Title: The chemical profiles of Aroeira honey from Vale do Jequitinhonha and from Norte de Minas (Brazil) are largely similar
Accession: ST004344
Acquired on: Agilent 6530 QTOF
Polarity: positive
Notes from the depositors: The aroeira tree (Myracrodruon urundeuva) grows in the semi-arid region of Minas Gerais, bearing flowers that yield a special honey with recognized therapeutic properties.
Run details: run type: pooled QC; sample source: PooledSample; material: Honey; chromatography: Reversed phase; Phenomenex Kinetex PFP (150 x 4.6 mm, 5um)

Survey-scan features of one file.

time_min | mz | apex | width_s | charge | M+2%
9.57 | 473.192 | 4.5e3 | 7 | 1 | -
9.57 | 303.138 | 2.5e3 | 5 | - | -
9.57 | 349.101 | 1.7e3 | 7 | - | -
9.57 | 110.069 | 1.3e3 | 5 | - | -
9.57 | 363.115 | 1.3e3 | 6 | - | -
9.57 | 335.108 | 1.1e3 | 5 | - | -
9.58 | 152.071 | 4.2e3 | 4 | - | -
9.59 | 116.049 | 3.5e3 | 5 | 1 | -
9.59 | 120.044 | 2.8e3 | 6 | - | -
9.59 | 321.094 | 2.3e3 | 7 | - | -
9.59 | 162.056 | 2.3e3 | 6 | - | -
9.59 | 265.133 | 1.8e3 | 4 | - | -
9.59 | 141.959 | 1.2e3 | 30 | - | -
9.59 | 389.172 | 1.2e3 | 10 | - | -
9.59 | 307.083 | 1.2e3 | 4 | - | -
9.59 | 132.082 | 1.1e3 | 5 | - | -
9.59 | 122.969 | 1.1e3 | 17 | - | -
9.59 | 348.135 | 1.0e3 | 9 | - | -
9.60 | 313.120 | 3.3e3 | 5 | - | -
9.60 | 172.039 | 2.5e3 | 5 | - | -
9.60 | 265.137 | 1.6e3 | 5 | - | -
9.60 | 273.124 | 1.5e3 | 5 | - | -
9.60 | 138.064 | 1.1e3 | 6 | - | -
9.61 | 232.133 | 3.3e3 | 116 | - | -
9.61 | 195.088 | 2.1e3 | 5 | - | -
9.61 | 234.149 | 1.4e3 | 13 | - | -
9.61 | 391.281 | 1.4e3 | 5 | - | -
9.61 | 159.092 | 1.4e3 | 3 | - | -
9.61 | 105.034 | 1.3e3 | 18 | - | -
9.61 | 394.140 | 2.4e3 | 4 | - | -
9.61 | 361.124 | 1.3e3 | 8 | - | -
9.61 | 279.158 | 1.1e3 | 8 | - | -
9.62 | 319.173 | 2.9e3 | 5 | - | -
9.62 | 360.137 | 1.9e3 | 4 | - | -
9.62 | 230.013 | 1.4e3 | 4 | - | -
9.62 | 427.183 | 1.4e3 | 6 | - | -
9.63 | 260.091 | 4.5e3 | 4 | - | -
9.63 | 173.107 | 2.9e3 | 4 | - | -
9.63 | 303.137 | 2.6e3 | 18 | - | -
9.63 | 128.050 | 1.9e3 | 4 | - | -
9.63 | 289.124 | 1.3e3 | 17 | - | -
9.64 | 289.162 | 4.7e3 | 7 | - | -
9.64 | 335.094 | 1.1e3 | 3 | - | -
9.65 | 118.066 | 1.1e3 | 8 | - | -
9.65 | 414.272 | 1.1e3 | 10 | - | -
9.66 | 345.150 | 2.4e3 | 3 | - | -
9.66 | 425.187 | 1.6e3 | 4 | - | -
9.66 | 399.127 | 1.6e3 | 28 | - | -
9.66 | 111.082 | 1.4e3 | 3 | - | -
9.67 | 158.096 | 1.7e3 | 8 | - | -
9.67 | 188.070 | 1.6e3 | 9 | - | -
9.67 | 307.116 | 1.5e3 | 5 | - | -
9.67 | 393.211 | 1.2e3 | 7 | - | -
9.67 | 349.125 | 4.5e3 | 5 | - | -
9.67 | 166.086 | 2.4e3 | 6 | - | -
9.67 | 109.073 | 1.1e3 | 4 | - | -
9.67 | 211.087 | 1.1e3 | 13 | - | -
9.67 | 199.124 | 1.1e3 | 3 | - | -
9.68 | 267.114 | 4.3e3 | 9 | 1 | -
9.68 | 334.222 | 3.2e3 | 5 | - | -
9.68 | 337.095 | 1.9e3 | 6 | - | -
9.69 | 137.097 | 1.7e3 | 4 | - | -
9.69 | 389.179 | 1.7e3 | 11 | - | -
9.70 | 195.064 | 3.1e3 | 5 | - | -
9.70 | 245.131 | 1.1e3 | 4 | - | -
9.70 | 137.964 | 1.1e3 | 7 | - | -
9.71 | 120.081 | 2.2e3 | 9 | - | -
9.71 | 367.074 | 1.6e3 | 11 | - | -
9.71 | 126.092 | 1.5e3 | 4 | - | -
9.71 | 158.058 | 1.0e3 | 13 | - | -
9.72 | 263.118 | 1.4e3 | 4 | - | -
9.72 | 317.156 | 1.4e3 | 6 | - | -
9.72 | 162.056 | 1.4e3 | 6 | - | -
9.72 | 315.148 | 2.0e3 | 11 | - | -
9.73 | 211.129 | 1.6e3 | 5 | - | -
9.73 | 315.103 | 1.1e3 | 4 | - | -
9.74 | 367.129 | 2.4e3 | 7 | - | -
9.74 | 149.059 | 2.2e3 | 14 | - | -
9.74 | 244.942 | 1.9e3 | 84 | - | -
9.74 | 123.044 | 1.5e3 | 5 | - | -
9.74 | 158.154 | 1.3e3 | 2 | - | -
9.75 | 121.029 | 2.3e3 | 42 | - | -
9.75 | 128.107 | 1.5e3 | 12 | - | -
9.75 | 265.027 | 1.1e3 | 7 | - | -
9.76 | 271.085 | 1.9e3 | 3 | - | -
9.76 | 100.932 | 1.7e3 | 12 | - | -
9.76 | 129.102 | 1.5e3 | 19 | - | -
9.77 | 345.150 | 1.9e3 | 5 | - | -
9.77 | 212.119 | 1.5e3 | 4 | - | -
9.77 | 186.147 | 1.5e3 | 12 | - | -
9.77 | 116.931 | 1.3e3 | 37 | - | -
9.77 | 287.139 | 1.1e3 | 7 | - | -
9.77 | 547.201 | 2.4e3 | 11 | - | -
9.77 | 305.136 | 1.8e3 | 4 | - | -
9.77 | 349.138 | 1.5e3 | 3 | - | -
9.77 | 216.979 | 1.2e3 | 43 | - | -
9.77 | 382.148 | 1.1e3 | 12 | - | -
9.78 | 171.054 | 2.2e3 | 4 | - | -
9.78 | 533.220 | 1.8e3 | 5 | - | -
9.78 | 102.126 | 1.5e3 | 3 | - | -
9.78 | 265.142 | 1.3e3 | 4 | - | -
9.78 | 152.983 | 1.2e3 | 9 | - | -
9.78 | 279.157 | 1.2e3 | 4 | - | -
9.79 | 253.105 | 3.2e3 | 4 | - | -
9.79 | 331.128 | 3.0e3 | 9 | - | -
9.79 | 265.023 | 1.3e3 | 9 | - | -
9.79 | 111.082 | 1.2e3 | 3 | - | -
9.79 | 132.101 | 1.0e3 | 5 | - | -
9.80 | 432.279 | 2.3e3 | 4 | - | -
9.80 | 409.182 | 2.3e3 | 5 | - | -
9.80 | 128.951 | 2.0e3 | 33 | - | -
9.80 | 127.073 | 1.2e3 | 4 | - | -
9.81 | 160.076 | 3.0e3 | 4 | - | -
9.81 | 415.254 | 2.4e3 | 6 | 1 | -
9.81 | 127.039 | 1.8e3 | 4 | - | -
9.81 | 273.094 | 1.5e3 | 5 | - | -
9.81 | 136.111 | 1.4e3 | 30 | - | -
9.81 | 337.094 | 1.1e3 | 5 | - | -
9.82 | 367.079 | 4.0e3 | 5 | - | -
9.82 | 311.113 | 3.8e3 | 5 | 1 | -
9.82 | 309.159 | 2.2e3 | 4 | - | -
9.82 | 225.103 | 2.1e3 | 5 | - | -
9.82 | 293.101 | 1.8e3 | 5 | - | -
9.82 | 261.127 | 1.5e3 | 39 | - | -
9.82 | 121.099 | 1.2e3 | 4 | - | -
9.82 | 123.116 | 1.2e3 | 17 | - | -
9.83 | 195.091 | 3.9e3 | 5 | - | -
9.83 | 333.152 | 2.2e3 | 5 | - | -
9.83 | 349.103 | 1.9e3 | 5 | - | -
9.83 | 335.102 | 1.6e3 | 30 | - | -
9.83 | 161.060 | 1.4e3 | 6 | - | -
9.83 | 213.104 | 1.6e3 | 4 | - | -
9.83 | 122.067 | 1.6e3 | 18 | - | -
9.84 | 229.096 | 2.2e3 | 5 | - | -
9.84 | 317.115 | 1.2e3 | 10 | - | -
9.84 | 265.100 | 1.2e3 | 7 | - | -
9.84 | 308.109 | 1.1e3 | 4 | - | -
9.85 | 324.132 | 4.0e3 | 3 | 1 | -
9.85 | 353.157 | 3.0e3 | 9 | - | -
9.85 | 347.121 | 1.9e3 | 4 | - | -
9.85 | 493.193 | 1.6e3 | 4 | - | -
9.85 | 186.150 | 1.1e3 | 6 | - | -
9.85 | 133.064 | 1.0e3 | 13 | - | -
9.86 | 109.069 | 1.3e3 | 3 | - | -
9.86 | 304.119 | 1.2e3 | 7 | - | -
9.86 | 221.115 | 1.1e3 | 9 | - | -
9.87 | 273.124 | 3.7e3 | 6 | - | -
9.87 | 128.070 | 2.2e3 | 4 | - | -
9.87 | 357.154 | 1.5e3 | 6 | - | -
9.87 | 135.082 | 1.1e3 | 5 | - | -
9.88 | 336.109 | 1.6e3 | 4 | - | -
9.88 | 451.216 | 1.6e3 | 5 | - | -
9.88 | 131.067 | 1.4e3 | 3 | - | -
9.88 | 188.070 | 1.4e3 | 6 | - | -
9.88 | 152.980 | 1.1e3 | 4 | - | -
9.88 | 111.092 | 1.2e3 | 7 | - | -
9.88 | 285.160 | 1.0e3 | 6 | - | -
9.89 | 513.156 | 3.8e3 | 5 | - | -
9.89 | 158.097 | 1.5e3 | 5 | - | -
9.89 | 293.125 | 1.2e3 | 6 | - | -
9.90 | 348.104 | 1.7e3 | 10 | - | -
9.90 | 315.156 | 1.4e3 | 7 | - | -
9.90 | 250.141 | 1.4e3 | 6 | - | -
9.90 | 127.074 | 1.3e3 | 16 | - | -
9.90 | 245.077 | 1.2e3 | 10 | - | -
9.90 | 273.182 | 1.2e3 | 4 | - | -
9.90 | 109.065 | 1.1e3 | 5 | - | -
9.90 | 309.122 | 1.1e3 | 7 | - | -
9.91 | 308.114 | 1.7e3 | 8 | - | -
9.91 | 217.105 | 1.4e3 | 7 | - | -
9.91 | 110.069 | 1.3e3 | 7 | - | -
9.91 | 204.138 | 1.2e3 | 6 | - | -
9.92 | 307.114 | 4.0e3 | 5 | - | -
9.92 | 349.120 | 3.7e3 | 4 | - | -
9.92 | 361.116 | 1.6e3 | 4 | - | -
9.92 | 533.222 | 1.4e3 | 4 | - | -
9.92 | 355.193 | 1.3e3 | 3 | - | -
9.92 | 120.953 | 1.2e3 | 31 | - | -
9.92 | 167.070 | 1.1e3 | 3 | - | -
9.92 | 129.071 | 1.1e3 | 6 | - | -
9.92 | 116.107 | 1.0e3 | 19 | - | -
9.93 | 121.100 | 1.8e3 | 8 | - | -
9.93 | 172.040 | 1.5e3 | 3 | - | -
9.93 | 372.219 | 1.2e3 | 5 | - | -
9.93 | 363.112 | 1.2e3 | 22 | - | -
9.93 | 137.963 | 1.1e3 | 25 | - | -
9.94 | 135.044 | 4.3e3 | 6 | - | -
9.94 | 145.101 | 2.2e3 | 4 | - | -
9.94 | 149.057 | 2.0e3 | 16 | - | -
9.94 | 163.113 | 1.9e3 | 4 | - | -
9.94 | 227.126 | 1.7e3 | 5 | - | -
9.94 | 261.127 | 1.6e3 | 15 | - | -
9.94 | 251.089 | 1.3e3 | 9 | - | -
9.94 | 107.049 | 1.3e3 | 9 | - | -
9.94 | 262.107 | 1.1e3 | 10 | - | -
9.94 | 131.085 | 4.6e3 | 5 | - | -
9.94 | 191.106 | 3.7e3 | 5 | - | -
9.94 | 304.176 | 3.3e3 | 5 | - | -
9.94 | 309.098 | 2.3e3 | 2 | - | -
9.94 | 167.107 | 2.0e3 | 4 | - | -
